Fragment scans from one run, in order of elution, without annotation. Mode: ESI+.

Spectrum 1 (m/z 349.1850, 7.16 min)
strong (>30%): 90.973 121.098 149.062 206.154 226.177 253.228 267.936 271.328 282.115 300.919 332.207 333.205 333.277 347.201

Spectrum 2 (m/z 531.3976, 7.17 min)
strong (>30%): 149.093 214.114 221.087 246.140 313.258 321.238 354.173 374.238 397.883 418.202 471.349 473.720 478.441 492.725

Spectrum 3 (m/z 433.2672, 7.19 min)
strong (>30%): 136.091 155.107 227.109 227.949 284.168 311.287 311.327 324.177 333.224 380.210 430.387 430.774 431.271 431.388

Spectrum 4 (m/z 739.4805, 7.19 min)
strong (>30%): 142.050 193.121 288.153 357.202 388.746 452.388 475.285 512.136 577.065 598.319 617.279 623.515 626.365 627.388

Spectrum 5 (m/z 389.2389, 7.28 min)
strong (>30%): 97.026 137.056 150.997 153.059 166.088 171.938 216.940 245.135 273.095 277.145 279.054 300.173 315.188 387.243

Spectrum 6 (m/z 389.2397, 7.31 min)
strong (>30%): 139.032 196.985 204.076 239.093 250.184 277.208 278.864 291.230 323.221 334.161 341.901 366.218 373.298 386.735

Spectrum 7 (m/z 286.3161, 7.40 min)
strong (>30%): 284.328
medium (5-30%): 100.073 102.050 131.088 152.948 155.186 195.157 201.173 221.117 227.148 242.010 244.117 254.131 269.299

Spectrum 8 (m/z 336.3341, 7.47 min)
strong (>30%): 235.240 319.298
medium (5-30%): 135.114 137.129 142.119 147.114 205.212 226.210 235.203 277.155 277.285 301.286 302.291 320.298

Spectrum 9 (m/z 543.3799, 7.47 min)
strong (>30%): 341.209 342.209
medium (5-30%): 187.076 204.105 329.250 368.198 409.758 413.229 443.713 465.293 528.992 538.802 541.349 541.387

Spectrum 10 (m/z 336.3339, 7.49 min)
strong (>30%): 301.284 319.297
medium (5-30%): 109.097 123.113 125.130 137.096 142.119 165.161 207.208 210.182 233.227 237.217 254.245 320.301

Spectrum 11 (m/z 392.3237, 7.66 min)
strong (>30%): 221.174 250.177 290.213 374.303
medium (5-30%): 164.105 178.121 192.135 220.165 222.180 235.191 236.159 251.176 276.192 375.303

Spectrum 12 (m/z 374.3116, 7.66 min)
strong (>30%): 159.081 173.013 185.127 193.050 212.122 236.197 239.177 277.170 285.166 334.912 335.229 351.937 368.810 372.170

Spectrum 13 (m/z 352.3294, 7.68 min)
strong (>30%): 128.141 142.158 193.159 210.183 212.198 224.199 335.296
medium (5-30%): 135.113 143.161 209.155 226.178 226.212 238.215 240.192

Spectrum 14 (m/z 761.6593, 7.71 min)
strong (>30%): 392.312 393.315
medium (5-30%): 150.089 178.117 221.176 222.177 262.174 263.181 276.194 374.300 375.300
weak (<5%): 123.059 206.153 236.160

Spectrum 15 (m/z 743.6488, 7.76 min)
strong (>30%): 374.301 375.304
medium (5-30%): 262.172 333.060 375.256 376.312 387.295 392.313
weak (<5%): 191.146 335.305 371.168 372.243 377.310 500.247

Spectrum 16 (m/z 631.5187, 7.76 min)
strong (>30%): 262.177 263.179 392.312
medium (5-30%): 164.103 171.036 249.140 263.128 375.299 391.195 393.317 394.322 424.903 430.907 573.385

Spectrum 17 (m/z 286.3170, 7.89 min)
strong (>30%): 71.094 97.061 169.193 183.114 187.158 217.122 220.931 226.114 227.136 237.885 240.921 247.237 284.289 284.331

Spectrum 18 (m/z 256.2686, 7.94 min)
strong (>30%): 102.090 109.101 111.078 123.063 134.944 163.111 178.105 198.102 201.859 204.137 213.917 214.115 252.947 254.240

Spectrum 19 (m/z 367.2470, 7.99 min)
strong (>30%): 325.213
medium (5-30%): 146.049 172.116 185.986 189.123 219.065 224.910 230.983 237.146 266.891 326.213 343.223 344.222 351.291

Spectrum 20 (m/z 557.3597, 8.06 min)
strong (>30%): 225.106 345.197 346.201 373.190
medium (5-30%): 121.033 132.069 139.042 169.100 206.086 225.154 227.118 301.219 339.117 420.884

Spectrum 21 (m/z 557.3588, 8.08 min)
strong (>30%): 160.041 170.103 225.107 266.105 288.917 345.198 346.202 373.197 374.196
medium (5-30%): 240.156 281.149 373.264 395.081 554.362

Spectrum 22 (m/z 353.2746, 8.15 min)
strong (>30%): 109.101 140.152 169.154 187.144 209.140 248.099 258.277 284.158 311.205 311.693 335.291 336.302 338.343 350.255

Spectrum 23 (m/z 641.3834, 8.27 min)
strong (>30%): 157.107 202.052 226.055 226.950 291.163 299.130 315.178 322.245 347.233 353.739 358.208 406.719 486.868 553.318

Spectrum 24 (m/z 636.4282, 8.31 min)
strong (>30%): 135.078 158.961 226.947 265.112 324.870 361.231 377.217 409.227 411.287 484.744 540.851 569.270 603.355 633.458

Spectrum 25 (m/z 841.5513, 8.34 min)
strong (>30%): 279.127 301.091 314.217 327.108 385.182 386.199 429.200 454.269 555.313 597.302 609.362 675.374 684.392 839.503

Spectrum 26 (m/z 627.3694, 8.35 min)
strong (>30%): 165.091 188.076 210.114 227.103 275.125 457.278 469.376 476.301 478.236 511.380 525.250 526.806 554.334 625.398

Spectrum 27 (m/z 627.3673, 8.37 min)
strong (>30%): 175.105 214.135 217.057 289.135 325.207 327.224 376.326 390.773 424.895 424.932 453.104 454.049 521.302 607.370

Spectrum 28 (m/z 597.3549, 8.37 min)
strong (>30%): 86.066 158.033 169.092 231.058 247.124 303.268 325.128 345.151 451.034 475.311 527.263 573.709 594.397 595.343

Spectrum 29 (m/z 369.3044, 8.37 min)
strong (>30%): 327.227
medium (5-30%): 141.120 167.123 172.113 181.159 196.106 231.149 279.237 293.207 294.275 311.169 328.231 328.279 345.236

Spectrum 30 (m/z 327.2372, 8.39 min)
strong (>30%): 120.087 123.921 143.087 165.135 193.191 260.919 284.084 286.285 286.308 287.304 325.222 325.268
medium (5-30%): 285.285

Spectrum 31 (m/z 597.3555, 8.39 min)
strong (>30%): 133.066 147.035 174.024 202.058 215.135 226.953 323.089 327.229 328.220 344.881 345.225 397.249 465.293 468.170

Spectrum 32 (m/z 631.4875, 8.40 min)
strong (>30%): 327.227
medium (5-30%): 328.231 345.236 368.257 628.337
weak (<5%): 203.136 209.126 253.118 296.207 382.286 405.166 486.863 560.947 628.402

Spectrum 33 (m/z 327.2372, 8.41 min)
strong (>30%): 116.049 172.118 250.940 251.265 267.262 277.079 285.269 286.121 286.309 295.280 297.153 304.722 325.164 325.269

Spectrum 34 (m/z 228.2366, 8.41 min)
strong (>30%): 95.085 98.963 112.110 114.950 128.950 151.149 154.031 163.935 171.080 186.959 187.111 205.926 209.097 210.223

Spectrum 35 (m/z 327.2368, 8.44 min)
strong (>30%): 325.271
medium (5-30%): 121.101 149.054 193.108 249.103 249.191 251.127 267.265 277.182 286.111 287.310 325.168 325.232
weak (<5%): 286.311

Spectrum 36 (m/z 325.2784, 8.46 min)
strong (>30%): 96.916 189.091 205.193 259.205 259.917 282.279 286.311 289.254 305.247 323.244 323.289

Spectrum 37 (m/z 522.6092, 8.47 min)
strong (>30%): 119.956 140.077 165.063 246.971 265.200 270.315 325.217 342.170 370.938 378.861 389.222 476.223 520.204 520.567

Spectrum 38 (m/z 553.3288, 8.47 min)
strong (>30%): 93.074 157.064 187.030 216.079 249.181 260.180 355.335 418.279 482.276 486.867 516.741 519.196 550.408 551.308

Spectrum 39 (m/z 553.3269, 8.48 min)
strong (>30%): 149.069 158.968 215.068 275.092 300.115 312.290 350.888 369.846 372.227 381.200 392.313 403.141 422.867 490.483

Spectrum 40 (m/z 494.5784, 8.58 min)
strong (>30%): 131.086 226.953 238.128 260.235 277.289 288.921 289.904 310.121 311.296 317.057 326.173 328.199 378.843 440.245

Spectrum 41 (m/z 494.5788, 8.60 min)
strong (>30%): 226.951 288.924 354.151 433.813 441.793 445.226 447.143 463.309 472.228 492.316 492.400
medium (5-30%): 187.115 362.922 436.358

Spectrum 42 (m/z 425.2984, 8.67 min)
strong (>30%): 113.080 114.049 251.158 287.162 288.921 291.217 377.217 378.211 385.992 387.249 396.151 410.323 414.203 423.756

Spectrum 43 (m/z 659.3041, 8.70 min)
strong (>30%): 158.978 179.118 209.120 219.112 392.850 401.226 656.558 657.359
medium (5-30%): 269.189 304.222 335.214 472.733 550.214 621.882

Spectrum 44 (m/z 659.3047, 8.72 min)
strong (>30%): 220.936 261.131 273.141 279.230 333.133 399.214 409.871 495.238 498.246 572.494 573.461 577.840 638.295 643.412

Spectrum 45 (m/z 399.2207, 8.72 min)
strong (>30%): 121.095 157.144 161.133 183.007 280.929 283.256 303.885 341.993 343.224 347.132 356.136 376.656 380.349 396.832

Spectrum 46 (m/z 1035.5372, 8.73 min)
strong (>30%): 399.210 400.211
medium (5-30%): 117.068 123.112 226.944 260.177 299.091 358.844 401.205 402.205 455.322 537.786 942.774 1035.526

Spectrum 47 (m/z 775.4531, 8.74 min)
strong (>30%): 399.208
medium (5-30%): 400.211 401.207
weak (<5%): 156.136 402.211

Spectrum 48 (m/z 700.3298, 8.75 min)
strong (>30%): 659.286
medium (5-30%): 120.087 156.135 158.963 226.950 247.115 391.158 396.348 399.208 400.196 430.914 660.289 661.306 677.321

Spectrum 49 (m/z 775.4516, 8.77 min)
strong (>30%): 399.209
medium (5-30%): 400.215 401.204
weak (<5%): 158.965 199.106 282.145 359.059 403.121 479.320 530.421 592.883 692.787 700.273 704.767

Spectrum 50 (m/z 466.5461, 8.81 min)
strong (>30%): 243.256 273.039 321.185 325.192 329.185 331.152 337.172 349.309 350.195 418.284 422.851 424.133 434.280 449.425

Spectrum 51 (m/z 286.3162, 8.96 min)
strong (>30%): 123.946 155.082 157.099 162.021 173.133 192.176 220.924 231.173 235.998 244.142 261.150 264.131 269.296 284.292

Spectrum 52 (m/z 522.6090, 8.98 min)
strong (>30%): 153.056 221.040 230.121 256.090 266.280 306.152 315.192 416.498 466.174 469.765 474.265 475.286 499.758 520.592

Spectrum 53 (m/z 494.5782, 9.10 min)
strong (>30%): 165.091 178.057 213.137 226.946 262.173 288.918 306.200 315.969 380.816 392.311 446.724 471.206
medium (5-30%): 261.170 401.078

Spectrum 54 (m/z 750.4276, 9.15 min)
strong (>30%): 709.379 710.386 711.380
medium (5-30%): 243.937 274.149 282.166 311.107 315.153 458.148 467.562 693.345 708.647 712.379 747.511

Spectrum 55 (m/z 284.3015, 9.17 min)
strong (>30%): 102.089 109.105 124.115 142.119 185.113 195.027 198.192 228.230 230.222 240.271 242.246 255.216 265.145 268.308

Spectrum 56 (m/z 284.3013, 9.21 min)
strong (>30%): 91.057 109.096 117.111 125.136 129.108 135.109 144.085 169.107 177.168 216.890 238.991 241.180 265.251 268.290

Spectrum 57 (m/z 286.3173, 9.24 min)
strong (>30%): 284.293
medium (5-30%): 161.912 185.940 187.198 220.937 229.123 233.108 237.265 243.138 245.266 265.248 271.203 282.790

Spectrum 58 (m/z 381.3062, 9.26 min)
strong (>30%): 109.099 145.941 174.936 199.153 203.167 207.133 239.256 257.235 307.265 332.915 341.162 349.220 360.271 378.791

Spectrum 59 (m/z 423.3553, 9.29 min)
strong (>30%): 173.133 187.144 201.048 253.105 271.138 288.923 313.198 371.137 381.306 382.298 385.249 421.320 421.350 421.469

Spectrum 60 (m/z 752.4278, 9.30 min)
strong (>30%): 709.379 710.378 711.379 712.390
medium (5-30%): 292.090 357.195 387.197 397.284 618.491 631.423 709.505 713.389 749.500 749.551

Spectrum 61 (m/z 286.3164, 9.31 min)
strong (>30%): 156.130 173.067 210.132 242.038 259.109 283.782 284.293
medium (5-30%): 115.029 209.999 237.140 249.178 264.031 268.311 271.240

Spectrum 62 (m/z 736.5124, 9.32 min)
strong (>30%): 133.103 138.163 146.083 209.132 226.963 256.144 266.069 381.301 423.354 430.907 443.110 563.348 591.436 705.440

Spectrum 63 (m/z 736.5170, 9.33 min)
strong (>30%): 155.077 226.949 261.045 362.931 381.298 398.239 424.928 427.328 467.008 521.271 639.768 717.522 733.517 734.359

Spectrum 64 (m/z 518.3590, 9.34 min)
strong (>30%): 181.052 197.125 226.953 265.161 270.313 276.084 284.161 300.225 482.310 483.369 500.336 515.339 515.601 516.424

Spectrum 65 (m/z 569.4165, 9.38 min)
strong (>30%): 201.094 213.116 219.106 226.951 283.163 285.230 299.134 325.057 356.906 429.830 430.912 501.210 515.254 566.515

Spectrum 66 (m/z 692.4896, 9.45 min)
strong (>30%): 164.912 220.934 226.955 326.191 388.202 390.231 424.889 443.282 472.781 488.863 519.328 686.625 689.395 689.511

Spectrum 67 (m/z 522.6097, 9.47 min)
strong (>30%): 127.074 156.090 159.081 161.078 260.075 270.316 272.862 330.838 375.221 456.862 463.291 519.347 520.213 520.574

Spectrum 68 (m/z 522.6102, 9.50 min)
strong (>30%): 196.118 270.313 271.323 388.846 456.850 480.277 486.222 520.572
medium (5-30%): 123.112 167.989 168.890 385.770 411.231 480.115

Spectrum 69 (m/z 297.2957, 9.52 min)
strong (>30%): 256.263
medium (5-30%): 155.102 158.961 197.092 198.991 204.931 209.008 226.951 239.081 257.165 257.267 257.306 258.278 297.296

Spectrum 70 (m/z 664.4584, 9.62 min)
strong (>30%): 199.111 217.081 220.053 226.954 249.150 278.124 321.178 342.903 430.916 449.392 552.368 607.385 660.795 662.449

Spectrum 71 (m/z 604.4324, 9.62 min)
strong (>30%): 132.008 133.108 183.120 226.950 250.008 277.991 349.171 373.272 401.279 405.262 439.352 474.331 490.246 602.479

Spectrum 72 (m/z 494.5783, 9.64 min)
strong (>30%): 226.949 270.316 288.921
medium (5-30%): 150.082 240.036 242.284 254.253 272.307 330.205 346.155 385.293 386.118 433.328 475.225

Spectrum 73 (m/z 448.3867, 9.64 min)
strong (>30%): 318.241
medium (5-30%): 152.081 170.995 221.168 247.186 268.846 274.203 292.217 306.238 308.885 317.226 319.245 408.254 430.361

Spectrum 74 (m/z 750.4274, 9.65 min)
strong (>30%): 709.379 710.385 711.381
medium (5-30%): 250.005 653.382 693.349 712.378 713.384
weak (<5%): 226.949 285.240 329.171 526.280 747.500 747.848

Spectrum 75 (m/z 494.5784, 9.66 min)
strong (>30%): 141.089 156.150 158.963 166.047 226.952 242.279 270.310 271.319 288.926 319.180 335.320 407.221 468.252 491.300

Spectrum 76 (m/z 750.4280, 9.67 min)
strong (>30%): 709.380 710.383 711.378
medium (5-30%): 653.384 694.346 712.378 713.382 748.532
weak (<5%): 176.986 386.669 477.254 653.459 712.315 712.488

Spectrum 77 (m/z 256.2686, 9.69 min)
strong (>30%): 176.123 209.146 212.107 214.893 215.889 216.132 234.923 235.897 238.244 240.261 241.137 254.059 254.177

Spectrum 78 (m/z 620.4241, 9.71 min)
strong (>30%): 119.053 263.126 270.140 354.728 363.265 451.859 452.134 522.608 617.432 617.469 617.527 617.626 617.888 617.947

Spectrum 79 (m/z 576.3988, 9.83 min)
strong (>30%): 215.130 276.160 279.195 288.917 307.167 380.227 420.734 431.375 456.343 459.256 479.797 573.392 574.405 574.789

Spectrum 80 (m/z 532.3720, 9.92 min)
strong (>30%): 159.074 169.066 218.165 219.101 222.110 225.003 226.951 250.081 298.218 313.276 395.225 400.266 523.810 529.885

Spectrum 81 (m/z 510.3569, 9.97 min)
strong (>30%): 508.577
medium (5-30%): 170.864 193.152 221.141 232.125 281.090 394.330 397.225 413.255 465.295 467.163 480.232 507.372 507.863

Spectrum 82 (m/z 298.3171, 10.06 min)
strong (>30%): 184.888 186.894 238.899 252.896 257.241
medium (5-30%): 184.075 252.874

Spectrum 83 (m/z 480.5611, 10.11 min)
strong (>30%): 138.052 166.047 180.035 193.132 227.181 228.268 270.310 276.166 293.289 370.708 441.338 444.070 466.384 478.323

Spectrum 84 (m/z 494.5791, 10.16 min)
strong (>30%): 158.963 226.949 242.282 243.291 430.908 492.545
medium (5-30%): 149.069 174.142 307.796 314.139 381.849 428.397 451.341 489.794

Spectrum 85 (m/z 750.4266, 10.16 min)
strong (>30%): 709.377 710.383 711.379
medium (5-30%): 693.349 712.378 713.382
weak (<5%): 100.875 226.950 457.196 631.435 694.369 708.090 709.954 747.835

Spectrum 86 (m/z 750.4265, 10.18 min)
strong (>30%): 709.376 710.383 711.378
medium (5-30%): 693.345 695.349 712.381
weak (<5%): 147.076 175.915 184.883 653.308 696.342 709.507 713.390 714.758

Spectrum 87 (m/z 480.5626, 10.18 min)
strong (>30%): 143.158 156.068 226.950 228.265 322.274 348.387 359.312 418.304 436.366 477.317 477.358 478.316 478.386 478.528

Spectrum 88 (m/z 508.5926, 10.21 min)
strong (>30%): 135.116 158.963 210.141 238.903 241.058 275.205 284.306 333.163 346.788 347.118 451.784 482.093 491.547 506.568

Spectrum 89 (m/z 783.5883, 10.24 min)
strong (>30%): 393.297 394.301 413.266
medium (5-30%): 362.932 395.298 414.265 434.323 454.298 457.200 497.308 521.331 569.333 570.337 766.519

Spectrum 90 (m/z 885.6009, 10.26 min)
strong (>30%): 494.566 495.300 496.303
medium (5-30%): 413.266 414.270 495.569 496.574 497.304
weak (<5%): 226.949 301.139 410.478

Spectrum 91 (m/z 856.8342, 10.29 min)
strong (>30%): 466.532
medium (5-30%): 466.375 467.536 468.537 488.880 853.571
weak (<5%): 158.955 331.870 388.243 413.265 456.835 477.257 652.883 667.396

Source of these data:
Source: Cyanobacteria
Mass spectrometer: maXis
Preparation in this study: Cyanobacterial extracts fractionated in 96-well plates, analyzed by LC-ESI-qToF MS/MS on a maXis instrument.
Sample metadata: method: LC-ESI-qToF MS/MS, maXis
Data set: Cyanobacteria
MassIVE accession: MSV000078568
